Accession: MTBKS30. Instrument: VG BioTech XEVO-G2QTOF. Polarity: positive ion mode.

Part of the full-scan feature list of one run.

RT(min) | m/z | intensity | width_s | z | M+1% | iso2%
11.23 | 501.107 | 3.5e2 | 2 | - | - | -
11.23 | 181.120 | 4.2e2 | 2 | - | - | -
11.23 | 254.153 | 4.0e2 | 2 | - | - | -
11.23 | 202.177 | 5.7e2 | 1 | 1 | 13 | -
11.23 | 599.413 | 3.7e2 | 1 | - | - | -
11.23 | 593.296 | 3.2e2 | 1 | - | - | -
11.24 | 142.099 | 3.5e2 | 2 | - | - | -
11.24 | 295.231 | 3.3e2 | 2 | - | - | -
11.24 | 293.208 | 3.1e2 | 1 | - | - | -
11.24 | 171.149 | 8.8e2 | 4 | - | - | -
11.24 | 129.109 | 3.3e2 | 2 | - | - | -
11.25 | 198.149 | 3.5e2 | 1 | - | - | -
11.25 | 136.021 | 3.3e2 | 1 | - | - | -
11.25 | 391.288 | 3.2e2 | 3 | - | - | -
11.25 | 354.410 | 3.5e2 | 1 | - | - | -
11.25 | 338.341 | 7.3e2 | 3 | - | - | -
11.25 | 254.155 | 5.4e2 | 1 | - | - | -
11.26 | 130.159 | 5.2e2 | 3 | - | - | -
11.26 | 593.267 | 3.4e2 | 1 | - | - | -
11.26 | 338.330 | 6.4e2 | 1 | - | - | -
11.26 | 200.125 | 5.2e2 | 1 | - | - | -
11.26 | 236.141 | 5.8e2 | 3 | - | - | -
11.27 | 202.184 | 4.2e2 | 1 | - | - | -
11.27 | 339.347 | 6.1e2 | 1 | - | - | -
11.27 | 245.116 | 4.4e2 | 1 | - | - | -
11.27 | 187.127 | 3.8e2 | 1 | - | - | -
11.27 | 200.134 | 3.6e2 | 2 | - | - | -
11.28 | 170.097 | 4.2e2 | 1 | - | - | -
11.29 | 271.279 | 3.8e2 | 1 | - | - | -
11.29 | 235.184 | 4.6e2 | 1 | 1 | 17 | -
11.29 | 130.157 | 3.9e2 | 2 | - | - | -
11.29 | 423.303 | 3.1e2 | 1 | - | - | -
11.30 | 385.348 | 4.4e2 | 1 | - | - | -
11.30 | 170.093 | 3.9e2 | 3 | - | - | -
11.30 | 100.076 | 4.6e2 | 3 | - | - | -
11.30 | 207.156 | 3.7e2 | 1 | - | - | -
11.30 | 171.149 | 8.0e2 | 6 | - | - | -
11.30 | 124.086 | 7.8e2 | 3 | - | - | -
11.30 | 153.135 | 4.7e2 | 1 | - | - | -
11.31 | 599.409 | 4.2e2 | 1 | - | - | -
11.31 | 140.107 | 3.9e2 | 3 | - | - | -
11.31 | 207.159 | 3.2e2 | 6 | - | - | -
11.31 | 293.206 | 3.3e2 | 1 | - | - | -
11.31 | 299.197 | 3.2e2 | 1 | - | - | -
11.31 | 240.161 | 6.0e2 | 1 | - | - | -
11.33 | 236.145 | 4.8e2 | 1 | - | - | -
11.33 | 129.111 | 3.1e2 | 2 | - | - | -
11.33 | 235.179 | 3.6e2 | 1 | - | - | -
11.33 | 198.149 | 3.5e2 | 2 | - | - | -
11.33 | 240.158 | 7.7e2 | 1 | - | - | -
11.33 | 384.355 | 4.5e2 | 1 | - | - | -
11.33 | 226.180 | 5.5e2 | 5 | - | - | -
11.34 | 124.087 | 6.7e2 | 7 | 1 | 14 | -
11.34 | 254.154 | 4.7e2 | 1 | - | - | -
11.34 | 236.961 | 3.6e2 | 3 | - | - | -
11.34 | 234.965 | 3.1e2 | 2 | - | - | -
11.34 | 349.173 | 3.7e2 | 2 | - | - | -
11.34 | 170.096 | 3.1e2 | 1 | - | - | -
11.34 | 158.117 | 8.5e2 | 6 | - | - | -
11.34 | 202.183 | 3.2e2 | 1 | - | - | -
11.35 | 236.144 | 5.3e2 | 2 | - | - | -
11.35 | 153.140 | 5.1e2 | 2 | - | - | -
11.35 | 234.962 | 4.1e2 | 1 | - | - | -
11.35 | 70.066 | 3.6e2 | 4 | - | - | -
11.35 | 202.179 | 6.2e2 | 5 | - | - | -
11.35 | 289.138 | 4.8e2 | 2 | - | - | -
11.35 | 200.165 | 5.4e2 | 3 | - | - | -
11.36 | 251.186 | 3.9e2 | 1 | - | - | -
11.36 | 140.109 | 3.2e2 | 1 | - | - | -
11.36 | 349.178 | 3.6e2 | 2 | - | - | -
11.36 | 339.348 | 3.8e2 | 2 | - | - | -
11.37 | 142.096 | 3.8e2 | 3 | - | - | -
11.37 | 254.153 | 3.3e2 | 1 | - | - | -
11.37 | 235.184 | 3.2e2 | 2 | - | - | -
11.37 | 240.159 | 5.8e2 | 2 | 1 | 23 | -
11.37 | 111.019 | 3.7e2 | 2 | - | - | -
11.37 | 384.347 | 3.2e2 | 1 | - | - | -
11.38 | 335.203 | 4.6e2 | 1 | - | - | -
11.38 | 129.109 | 3.6e2 | 5 | - | - | -
11.38 | 422.313 | 3.2e2 | 1 | - | - | -
11.39 | 609.308 | 6.4e2 | 1 | 1 | 27 | -
11.39 | 422.296 | 4.0e2 | 1 | - | - | -
11.39 | 198.147 | 3.8e2 | 1 | - | - | -
11.39 | 200.169 | 3.5e2 | 1 | - | - | -
11.39 | 339.344 | 4.4e2 | 5 | - | - | -
11.40 | 646.249 | 4.9e2 | 1 | - | - | -
11.41 | 254.151 | 4.3e2 | 1 | - | - | -
11.41 | 335.198 | 3.2e2 | 1 | - | - | -
11.41 | 236.143 | 6.0e2 | 3 | - | - | -
11.41 | 610.186 | 3.2e2 | 5 | - | - | -
11.41 | 153.138 | 6.7e2 | 4 | - | - | -
11.41 | 240.160 | 4.6e2 | 3 | - | - | -
11.42 | 225.169 | 6.8e2 | 3 | - | - | -
11.45 | 191.960 | 3.1e2 | 2 | - | - | -
11.45 | 349.181 | 3.9e2 | 3 | - | - | -
11.45 | 236.964 | 3.1e2 | 3 | - | - | -
11.45 | 254.152 | 3.9e2 | 2 | - | - | -
11.45 | 338.352 | 3.9e2 | 1 | - | - | -
11.46 | 171.151 | 4.8e2 | 2 | - | - | -
11.46 | 234.964 | 3.9e2 | 2 | - | - | -
11.47 | 236.145 | 5.0e2 | 1 | - | - | -
11.47 | 251.185 | 3.2e2 | 4 | - | - | -
11.47 | 367.186 | 3.1e2 | 1 | - | - | -
11.47 | 310.310 | 8.1e2 | 2 | - | - | -
11.47 | 289.137 | 3.2e2 | 1 | - | - | -
11.47 | 200.164 | 5.4e2 | 5 | - | - | -
11.48 | 226.180 | 3.4e2 | 1 | - | - | -
11.48 | 335.201 | 3.4e2 | 1 | 1 | 35 | -
11.48 | 254.155 | 3.6e2 | 2 | - | - | -
11.48 | 111.021 | 3.6e2 | 1 | - | - | -
11.48 | 512.300 | 3.7e2 | 1 | - | - | -
11.48 | 130.156 | 3.6e2 | 1 | - | - | -
11.49 | 430.244 | 8.7e2 | 1 | - | - | -
11.49 | 897.600 | 4.3e2 | 0 | - | - | -
11.49 | 225.170 | 7.2e2 | 1 | - | - | -
11.49 | 245.115 | 5.4e2 | 1 | - | - | -
11.49 | 236.144 | 5.4e2 | 3 | - | - | -
11.49 | 941.629 | 3.3e2 | 1 | - | - | -
11.49 | 200.167 | 5.0e2 | 0 | - | - | -
11.49 | 240.159 | 4.3e2 | 2 | - | - | -
11.49 | 279.162 | 6.4e2 | 1 | - | - | -
11.49 | 338.348 | 3.6e2 | 1 | - | - | -
11.50 | 111.019 | 3.5e2 | 2 | - | - | -
11.50 | 284.297 | 4.8e2 | 1 | - | - | -
11.50 | 153.138 | 5.6e2 | 4 | - | - | -
11.50 | 200.166 | 4.7e2 | 3 | - | - | -
11.50 | 534.316 | 4.2e2 | 2 | - | - | -
11.51 | 430.252 | 5.2e2 | 2 | - | - | -
11.51 | 140.107 | 4.1e2 | 3 | - | - | -
11.51 | 985.633 | 3.8e2 | 1 | - | - | -
11.51 | 431.232 | 4.4e2 | 1 | - | - | -
11.51 | 167.034 | 6.8e2 | 3 | - | - | -
11.51 | 897.594 | 5.5e2 | 1 | - | - | -
11.51 | 809.538 | 6.5e2 | 0 | - | - | -
11.51 | 254.151 | 3.1e2 | 1 | - | - | -
11.51 | 335.200 | 4.7e2 | 1 | - | - | -
11.52 | 225.165 | 5.6e2 | 1 | - | - | -
11.52 | 512.304 | 5.0e2 | 4 | 2 | 53 | -
11.52 | 236.141 | 4.4e2 | 2 | - | - | -
11.52 | 200.164 | 4.3e2 | 1 | - | - | -
11.52 | 409.273 | 3.9e2 | 1 | - | - | -
11.52 | 430.242 | 6.3e2 | 2 | - | - | -
11.52 | 809.562 | 3.9e2 | 1 | - | - | -
11.52 | 898.589 | 5.6e2 | 1 | 1 | 51 | -
11.52 | 279.164 | 3.7e2 | 1 | - | - | -
11.52 | 254.156 | 4.6e2 | 2 | - | - | -
11.53 | 130.159 | 5.8e2 | 12 | - | - | -
11.53 | 289.142 | 4.7e2 | 1 | - | - | -
11.53 | 766.515 | 4.1e2 | 1 | - | - | -
11.53 | 941.619 | 6.2e2 | 3 | - | - | -
11.53 | 371.314 | 4.1e2 | 2 | - | - | -
11.53 | 349.177 | 3.8e2 | 2 | - | - | -
11.53 | 234.963 | 3.1e2 | 1 | - | - | -
11.53 | 338.343 | 6.2e2 | 2 | - | - | -
11.53 | 788.604 | 3.6e2 | 1 | - | - | -
11.54 | 897.594 | 7.2e2 | 2 | - | - | -
11.54 | 490.292 | 3.1e2 | 2 | - | - | -
11.54 | 678.470 | 3.7e2 | 1 | - | - | -
11.54 | 853.567 | 7.5e2 | 3 | - | - | -
11.54 | 700.567 | 4.7e2 | 1 | - | - | -
11.54 | 810.539 | 4.3e2 | 2 | - | - | -
11.54 | 111.020 | 3.6e2 | 3 | - | - | -
11.54 | 146.984 | 3.1e2 | 1 | - | - | -
11.55 | 367.187 | 3.1e2 | 3 | - | - | -
11.55 | 200.168 | 3.6e2 | 1 | - | - | -
11.55 | 678.464 | 7.0e2 | 1 | - | - | -
11.55 | 853.546 | 6.0e2 | 1 | - | - | -
11.55 | 391.276 | 7.3e2 | 1 | - | - | -
11.55 | 184.138 | 4.8e2 | 1 | - | - | -
11.55 | 723.480 | 3.5e2 | 3 | - | - | -
11.56 | 809.562 | 5.2e2 | 1 | - | - | -
11.56 | 354.411 | 3.6e2 | 3 | - | - | -
11.56 | 184.133 | 7.1e2 | 2 | - | - | -
11.56 | 700.556 | 6.0e2 | 1 | - | - | -
11.56 | 656.539 | 5.0e2 | 1 | - | - | -
11.56 | 200.163 | 4.8e2 | 1 | - | - | -
11.56 | 941.623 | 3.7e2 | 1 | - | - | -
11.56 | 349.177 | 3.6e2 | 1 | - | - | -
11.56 | 612.496 | 3.8e2 | 1 | 1 | 43 | -
11.56 | 351.192 | 4.3e2 | 1 | - | - | -
11.56 | 810.546 | 3.9e2 | 2 | - | - | -
11.56 | 590.418 | 3.8e2 | 1 | - | - | -
11.56 | 240.159 | 3.7e2 | 3 | - | - | -
11.56 | 788.616 | 3.3e2 | 3 | - | - | -
11.57 | 656.530 | 7.9e2 | 3 | 1 | 41 | -
11.57 | 289.140 | 5.5e2 | 3 | - | - | -
11.57 | 656.517 | 5.0e2 | 1 | - | - | -
11.57 | 568.480 | 3.9e2 | 1 | - | - | -
11.57 | 129.108 | 3.5e2 | 1 | - | - | -
11.57 | 338.342 | 7.9e2 | 3 | 1 | 26 | -
11.57 | 226.180 | 6.4e2 | 1 | - | - | -
11.57 | 634.436 | 5.7e2 | 3 | - | - | -
11.58 | 136.021 | 3.3e2 | 1 | - | - | -
11.58 | 254.154 | 4.9e2 | 3 | 1 | 27 | -
11.58 | 656.539 | 6.3e2 | 2 | 1 | 35 | -
11.58 | 354.412 | 3.3e2 | 1 | - | - | -
11.58 | 767.506 | 3.1e2 | 1 | - | - | -
11.58 | 766.499 | 3.6e2 | 1 | - | - | -
11.59 | 236.141 | 4.4e2 | 1 | - | - | -
11.59 | 722.478 | 4.3e2 | 1 | - | - | -
